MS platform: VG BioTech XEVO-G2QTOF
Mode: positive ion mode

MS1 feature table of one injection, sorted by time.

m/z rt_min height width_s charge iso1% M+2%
279.095 12.49 1.3e2 7 - - -
121.066 12.51 2.6e2 9 - - -
353.210 12.51 2.2e2 9 - - -
340.357 12.51 1.6e2 9 - - -
122.922 12.51 1.4e2 9 - - -
354.407 12.54 4.7e2 6 - - -
198.145 12.54 2.5e2 9 - - -
254.158 12.54 2.4e2 5 - - -
507.214 12.54 1.4e2 7 - - -
349.175 12.56 4.7e2 26 - - -
234.964 12.56 4.1e2 18 - - -
124.087 12.56 3.3e2 5 - - -
231.103 12.56 2.9e2 5 - - -
284.331 12.56 1.8e2 9 - - -
336.050 12.56 1.6e2 9 - - -
319.113 12.56 1.6e2 7 - - -
273.172 12.56 1.5e2 6 - - -
677.458 12.56 1.5e2 7 - - -
202.179 12.57 4.2e2 11 - - -
235.177 12.57 2.9e2 8 - - -
526.226 12.57 1.9e2 7 - - -
124.112 12.57 1.8e2 8 - - -
527.235 12.57 1.5e2 7 - - -
153.138 12.58 7.0e2 8 - - -
130.158 12.58 4.9e2 8 - - -
198.148 12.58 4.3e2 8 - - -
182.187 12.58 2.0e2 11 - - -
279.089 12.58 1.5e2 10 - - -
254.153 12.59 4.2e2 9 - - -
565.147 12.59 1.9e2 21 - - -
200.164 12.61 7.3e2 11 - - -
335.198 12.61 4.0e2 3 - - -
236.961 12.61 3.4e2 14 - - -
184.134 12.61 3.1e2 30 - - -
212.158 12.61 1.7e2 7 - - -
363.152 12.61 1.7e2 7 - - -
353.205 12.61 1.3e2 14 - - -
367.189 12.62 3.5e2 12 - - -
227.184 12.62 2.6e2 6 - - -
235.180 12.62 1.6e2 5 - - -
365.163 12.63 2.7e2 11 - - -
236.146 12.63 2.3e2 5 - - -
112.087 12.64 8.0e2 7 - - -
207.158 12.64 2.5e2 8 - - -
212.128 12.64 2.5e2 8 - - -
111.092 12.64 2.0e2 6 - - -
289.140 12.67 5.6e2 9 - - -
525.240 12.67 2.9e2 8 - - -
335.206 12.67 2.0e2 7 - - -
607.293 12.68 2.8e2 10 - - -
347.188 12.68 1.5e2 9 - - -
289.144 12.69 5.6e2 10 - - -
184.131 12.69 2.8e2 4 - - -
335.192 12.69 2.1e2 7 - - -
124.085 12.70 4.0e2 5 - - -
70.064 12.70 2.8e2 8 - - -
273.167 12.70 2.6e2 10 - - -
425.163 12.70 1.4e2 8 - - -
526.228 12.71 1.9e2 9 - - -
111.018 12.71 1.7e2 7 - - -
399.197 12.71 1.3e2 3 - - -
236.962 12.72 3.8e2 8 - - -
170.094 12.72 1.9e2 4 - - -
391.286 12.73 1.4e2 11 - - -
124.087 12.76 5.3e2 4 - - -
171.148 12.76 4.0e2 16 - - -
565.140 12.76 1.8e2 8 - - -
121.063 12.78 7.6e2 5 - - -
140.105 12.78 6.7e2 5 - - -
321.127 12.78 6.2e2 6 - - -
608.286 12.78 6.0e2 5 - - -
114.016 12.82 7.2e2 4 - - -
201.975 12.82 5.1e2 4 - - -
181.987 12.82 4.7e2 4 - - -
176.954 12.82 2.9e2 5 - - -
337.273 12.83 5.5e2 5 - - -
158.986 12.83 4.7e2 5 - - -
92.004 12.84 1.8e2 5 - - -
102.032 12.85 1.9e2 5 - - -
114.013 12.85 1.7e2 3 - - -
169.086 12.86 3.0e2 4 - - -
108.021 12.86 2.4e2 4 - - -
252.461 12.86 1.4e2 5 - - -
113.961 12.86 1.9e2 4 - - -
140.951 12.87 3.2e2 3 - - -
199.031 12.87 2.0e2 7 - - -
183.959 12.87 1.5e2 5 - - -
149.986 12.88 7.3e2 2 - - -
167.998 12.88 6.4e2 6 - - -
127.972 12.88 2.6e2 2 - - -
186.958 12.88 2.3e2 4 - - -
108.960 12.88 2.0e2 5 - - -
124.955 12.88 1.6e2 5 - - -
242.987 12.89 1.7e2 1 - - -
111.984 12.89 1.4e2 2 - - -
169.083 12.89 1.3e2 3 - - -
174.956 12.89 7.8e2 2 - - -
172.956 12.89 6.2e2 2 1 22 -
130.968 12.89 2.7e2 5 - - -
242.980 12.89 1.3e2 5 - - -
154.991 12.90 4.4e2 6 - - -
201.939 12.90 1.4e2 2 - - -
143.039 12.90 4.0e2 13 - - -
258.911 12.90 1.9e2 5 - - -
165.982 12.91 5.1e2 11 - - -
249.915 12.91 3.8e2 3 - - -
160.982 12.91 2.6e2 4 - - -
284.910 12.91 4.6e2 4 - - -
354.836 12.91 2.9e2 4 - - -
229.936 12.91 2.5e2 3 - - -
285.919 12.91 1.4e2 3 - - -
144.982 12.92 2.8e2 3 - - -
147.932 12.92 1.3e2 9 - - -
254.916 12.92 6.3e2 4 1 19 92
149.988 12.92 3.7e2 7 - - -
130.050 12.92 1.4e2 3 - - -
258.888 12.92 3.0e2 3 - - -
341.808 12.92 2.3e2 3 - - -
166.989 12.92 1.4e2 8 - - -
144.979 12.93 3.3e2 10 - - -
156.991 12.93 2.7e2 8 - - -
253.909 12.93 2.7e2 6 - - -
146.979 12.93 2.3e2 5 - - -
140.948 12.93 2.0e2 8 - - -
280.916 12.93 1.7e2 3 - - -
111.521 12.95 4.1e2 3 - - -
102.012 12.95 3.3e2 16 - - -
283.911 12.95 2.4e2 5 - - -
149.930 12.96 2.1e2 5 - - -
159.961 12.96 1.3e2 4 - - -
109.022 12.97 2.4e2 2 - - -
127.972 12.97 2.1e2 3 - - -
110.520 12.98 3.9e2 13 - - -
183.988 12.98 1.9e2 6 - - -
141.983 12.99 1.7e2 8 - - -
199.986 13.00 3.3e2 8 - - -
98.511 13.00 3.1e2 24 - - -
109.021 13.00 2.8e2 4 - - -
174.952 13.00 2.1e2 4 - - -
190.954 13.00 1.4e2 5 - - -
111.984 13.01 2.6e2 12 - - -
140.993 13.01 1.6e2 8 - - -
138.477 13.01 1.3e2 5 - - -
186.982 13.02 2.5e2 8 - - -
172.957 13.03 2.5e2 7 - - -
140.957 13.03 1.5e2 7 - - -
169.962 13.05 2.8e2 11 - - -
112.517 13.05 1.8e2 3 - - -
143.961 13.05 1.5e2 9 - - -
165.983 13.06 1.6e2 9 - - -
180.992 13.09 1.6e2 8 - - -
88.508 13.09 1.5e2 9 - - -
98.508 13.10 2.0e2 7 - - -
137.985 13.10 1.7e2 7 - - -
167.994 13.10 1.6e2 8 - - -
146.975 13.10 1.3e2 8 - - -
154.967 13.11 4.3e2 12 - - -
258.888 13.11 2.0e2 8 - - -
109.024 13.12 1.3e2 11 - - -
142.957 13.13 3.3e2 9 - - -
169.976 13.14 7.0e2 20 - - -
195.993 13.14 2.5e2 9 1 20 -
145.927 13.14 1.3e2 8 - - -
142.961 13.15 3.5e2 12 - - -
202.950 13.15 2.9e2 10 - - -
147.970 13.15 2.3e2 12 - - -
275.892 13.15 1.5e2 3 - - -
184.960 13.15 1.5e2 10 - - -
199.988 13.17 5.2e2 13 - - -
241.883 13.17 2.9e2 7 - - -
193.924 13.17 2.4e2 11 - - -
154.965 13.18 4.5e2 17 - - -
128.969 13.18 3.1e2 11 - - -
258.882 13.18 1.5e2 7 - - -
96.960 13.19 4.3e2 19 - - -
130.011 13.19 1.7e2 4 - - -
131.928 13.19 1.5e2 5 - - -
169.967 13.19 1.5e2 7 - - -
304.892 13.23 1.4e2 7 - - -
114.973 13.25 2.0e2 10 - - -
140.996 13.27 1.9e2 4 - - -
142.958 13.28 2.4e2 6 - - -
275.891 13.28 1.6e2 8 - - -
193.928 13.29 2.5e2 5 - - -
236.936 13.31 2.0e2 4 - - -
112.953 13.32 1.9e2 19 - - -
183.987 13.32 2.1e2 7 - - -
111.969 13.32 1.4e2 11 - - -
161.970 13.32 1.3e2 5 - - -
112.957 13.35 2.1e2 9 - - -
145.929 13.36 2.5e2 8 - - -
202.949 13.36 2.4e2 7 - - -
169.962 13.36 1.4e2 6 - - -
110.018 13.37 3.7e2 6 - - -
111.023 13.38 3.1e2 8 - - -
182.963 13.38 3.0e2 8 - - -
275.888 13.38 1.4e2 4 - - -
159.966 13.39 6.5e2 23 - - -
117.936 13.39 2.9e2 3 - - -
258.884 13.40 2.4e2 18 - - -
